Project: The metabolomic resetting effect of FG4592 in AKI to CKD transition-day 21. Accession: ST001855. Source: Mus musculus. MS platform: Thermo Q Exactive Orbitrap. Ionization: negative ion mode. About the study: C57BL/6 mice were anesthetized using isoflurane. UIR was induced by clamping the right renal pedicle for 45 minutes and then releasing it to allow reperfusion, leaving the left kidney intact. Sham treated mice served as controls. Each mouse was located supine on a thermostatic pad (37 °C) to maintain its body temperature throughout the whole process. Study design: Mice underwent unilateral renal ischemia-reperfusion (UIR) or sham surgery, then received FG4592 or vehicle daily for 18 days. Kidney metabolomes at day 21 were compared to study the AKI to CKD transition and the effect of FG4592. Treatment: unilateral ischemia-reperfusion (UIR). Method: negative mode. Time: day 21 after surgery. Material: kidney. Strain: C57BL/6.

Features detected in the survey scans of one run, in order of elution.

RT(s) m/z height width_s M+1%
541 117.018 3.1e5 34 -
541 146.960 1.2e5 21 -
541 382.133 4.8e4 4 -
541 164.926 3.7e4 28 -
541 218.963 3.6e4 23 -
542 375.131 5.3e4 5 -
542 421.137 3.3e4 3 -
543 180.988 6.9e4 12 -
543 224.129 1.9e5 5 -
543 255.160 3.5e4 13 -
543 411.108 3.0e4 4 -
545 141.922 2.8e5 4 -
545 174.055 5.8e4 4 -
545 383.211 4.9e5 5 19
545 241.054 3.8e4 3 -
545 337.039 3.1e4 4 -
546 401.088 5.3e4 4 -
547 349.003 1.6e5 5 20
547 244.985 1.5e5 11 -
547 240.994 5.8e4 4 -
547 414.214 5.3e4 4 -
548 134.046 5.4e5 5 -
548 406.022 5.5e4 5 -
549 447.188 5.3e4 6 -
549 316.213 4.6e4 12 -
549 245.049 3.5e4 4 -
549 229.054 2.0e5 6 14
549 606.245 1.3e5 3 58
550 465.145 2.4e5 4 19
550 225.080 5.5e4 4 -
551 294.139 5.7e4 4 -
552 367.213 7.1e4 19 -
553 174.055 8.7e4 4 -
553 269.140 5.5e4 5 -
553 347.244 3.5e4 8 -
553 315.175 1.1e5 4 -
553 430.209 3.8e4 16 -
554 116.070 6.7e5 3 -
554 607.253 1.2e5 3 65
554 337.039 7.4e4 4 -
